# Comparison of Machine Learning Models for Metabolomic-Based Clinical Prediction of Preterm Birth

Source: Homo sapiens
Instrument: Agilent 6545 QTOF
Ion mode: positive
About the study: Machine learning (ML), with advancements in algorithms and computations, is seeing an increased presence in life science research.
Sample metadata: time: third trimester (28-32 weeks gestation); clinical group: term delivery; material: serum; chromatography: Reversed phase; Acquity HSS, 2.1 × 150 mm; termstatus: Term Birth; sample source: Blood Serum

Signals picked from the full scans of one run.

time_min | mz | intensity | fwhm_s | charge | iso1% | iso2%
8.11 | 423.177 | 6.6e2 | 3 | - | - | -
8.12 | 367.210 | 4.7e3 | 4 | 1 | 20 | -
8.12 | 212.088 | 4.5e3 | 3 | 2 | 21 | -
8.12 | 402.247 | 1.9e3 | 3 | - | - | -
8.12 | 232.600 | 1.8e3 | 4 | - | - | -
8.12 | 403.252 | 1.2e3 | 3 | - | - | -
8.12 | 330.166 | 9.8e2 | 5 | - | - | -
8.12 | 469.173 | 7.6e2 | 4 | - | - | -
8.12 | 417.244 | 7.1e2 | 8 | - | - | -
8.12 | 492.179 | 6.8e2 | 4 | - | - | -
8.14 | 425.213 | 1.2e3 | 3 | - | - | -
8.14 | 347.218 | 9.8e2 | 5 | - | - | -
8.14 | 267.120 | 7.9e2 | 5 | - | - | -
8.14 | 435.234 | 6.7e2 | 3 | - | - | -
8.14 | 271.130 | 7.7e2 | 5 | - | - | -
8.15 | 265.103 | 2.8e3 | 4 | - | - | -
8.15 | 156.578 | 9.7e2 | 4 | - | - | -
8.16 | 233.114 | 4.1e3 | 4 | 1 | 12 | -
8.16 | 286.273 | 1.8e3 | 4 | - | - | -
8.17 | 337.161 | 9.8e2 | 6 | - | - | -
8.17 | 397.182 | 6.9e2 | 6 | - | - | -
8.18 | 307.150 | 1.1e3 | 11 | - | - | -
8.19 | 265.141 | 1.3e3 | 15 | - | - | -
8.19 | 257.070 | 9.1e2 | 4 | - | - | -
8.19 | 230.112 | 6.9e2 | 4 | - | - | -
8.19 | 204.588 | 6.4e2 | 3 | - | - | -
8.19 | 351.176 | 3.4e3 | 3 | 1 | 18 | -
8.19 | 383.171 | 8.4e2 | 3 | - | - | -
8.19 | 379.207 | 7.8e2 | 4 | - | - | -
8.19 | 325.161 | 7.5e2 | 16 | - | - | -
8.20 | 81.520 | 8.8e2 | 65 | - | - | -
8.20 | 224.095 | 7.6e2 | 4 | - | - | -
8.20 | 373.158 | 6.7e2 | 2 | - | - | -
8.20 | 373.217 | 6.6e2 | 5 | - | - | -
8.20 | 472.302 | 2.9e3 | 3 | 1 | 29 | -
8.20 | 450.320 | 1.3e3 | 3 | 1 | 36 | -
8.20 | 359.218 | 1.2e3 | 4 | - | - | -
8.20 | 285.065 | 1.2e3 | 4 | - | - | -
8.20 | 432.309 | 1.0e3 | 3 | - | - | -
8.20 | 219.134 | 9.5e2 | 4 | - | - | -
8.20 | 140.068 | 8.9e2 | 14 | - | - | -
8.20 | 361.160 | 6.1e2 | 4 | - | - | -
8.21 | 302.304 | 1.6e3 | 4 | - | - | -
8.21 | 414.298 | 1.2e3 | 3 | 1 | 29 | -
8.21 | 179.143 | 1.1e3 | 4 | - | - | -
8.22 | 299.145 | 3.8e3 | 3 | 1 | 14 | -
8.22 | 395.201 | 6.7e2 | 4 | - | - | -
8.23 | 608.373 | 1.0e3 | 11 | - | - | -
8.23 | 630.385 | 7.2e2 | 10 | 2 | 75 | -
8.23 | 309.129 | 2.0e3 | 4 | 1 | 26 | -
8.23 | 255.099 | 1.4e3 | 4 | - | - | -
8.23 | 437.177 | 1.1e3 | 3 | - | - | -
8.23 | 411.194 | 6.6e2 | 5 | - | - | -
8.24 | 240.120 | 2.2e3 | 5 | 1 | 14 | 22
8.24 | 275.122 | 1.5e3 | 4 | - | - | -
8.24 | 199.169 | 6.7e2 | 4 | - | - | -
8.25 | 253.140 | 2.5e3 | 4 | 1 | 13 | -
8.25 | 155.570 | 1.1e3 | 4 | - | - | -
8.25 | 264.096 | 8.4e2 | 4 | - | - | -
8.25 | 423.197 | 7.8e2 | 7 | 1 | 43 | -
8.25 | 176.143 | 2.0e3 | 4 | - | - | -
8.25 | 213.147 | 1.5e3 | 4 | - | - | -
8.25 | 233.151 | 9.2e2 | 8 | - | - | -
8.25 | 248.162 | 6.4e2 | 4 | - | - | -
8.25 | 608.874 | 6.1e2 | 11 | - | - | -
8.26 | 586.360 | 1.2e3 | 11 | - | - | -
8.26 | 404.205 | 1.2e3 | 3 | - | - | -
8.26 | 343.207 | 1.0e3 | 5 | - | - | -
8.27 | 387.179 | 1.5e3 | 4 | 1 | 20 | -
8.27 | 425.134 | 9.4e2 | 3 | - | - | -
8.27 | 189.090 | 9.1e2 | 4 | - | - | -
8.27 | 396.239 | 7.8e2 | 12 | 2 | 44 | -
8.27 | 316.187 | 7.6e2 | 3 | - | - | -
8.27 | 405.187 | 3.8e3 | 5 | 1 | 19 | -
8.27 | 586.861 | 7.9e2 | 10 | - | - | -
8.27 | 360.185 | 7.8e2 | 8 | - | - | -
8.28 | 207.135 | 2.6e3 | 4 | 1 | 16 | -
8.28 | 564.346 | 1.4e3 | 12 | 2 | 63 | -
8.29 | 359.181 | 4.2e3 | 7 | - | - | -
8.29 | 259.130 | 1.1e3 | 8 | - | - | -
8.29 | 393.214 | 6.4e2 | 3 | - | - | -
8.30 | 303.216 | 2.2e3 | 3 | - | - | -
8.30 | 262.177 | 1.5e3 | 4 | - | - | -
8.30 | 542.835 | 9.6e2 | 10 | - | - | -
8.30 | 291.205 | 8.7e2 | 3 | - | - | -
8.30 | 347.180 | 7.9e2 | 5 | - | - | -
8.30 | 335.181 | 2.8e3 | 5 | 1 | 20 | -
8.30 | 285.205 | 2.6e3 | 4 | 1 | 18 | -
8.30 | 295.150 | 1.3e3 | 12 | - | - | -
8.30 | 191.598 | 1.0e3 | 3 | - | - | -
8.30 | 327.155 | 8.6e2 | 4 | - | - | -
8.30 | 171.085 | 7.5e2 | 3 | - | - | -
8.31 | 374.226 | 6.8e2 | 13 | - | - | -
8.32 | 542.333 | 1.4e3 | 12 | 1 | 25 | -
8.32 | 126.075 | 1.2e3 | 4 | - | - | -
8.33 | 341.170 | 1.0e3 | 6 | - | - | -
8.33 | 379.171 | 1.0e3 | 6 | - | - | -
8.33 | 331.150 | 9.5e2 | 9 | - | - | -
8.33 | 418.252 | 7.2e2 | 12 | - | - | -
8.33 | 520.320 | 1.8e3 | 10 | 1 | 20 | -
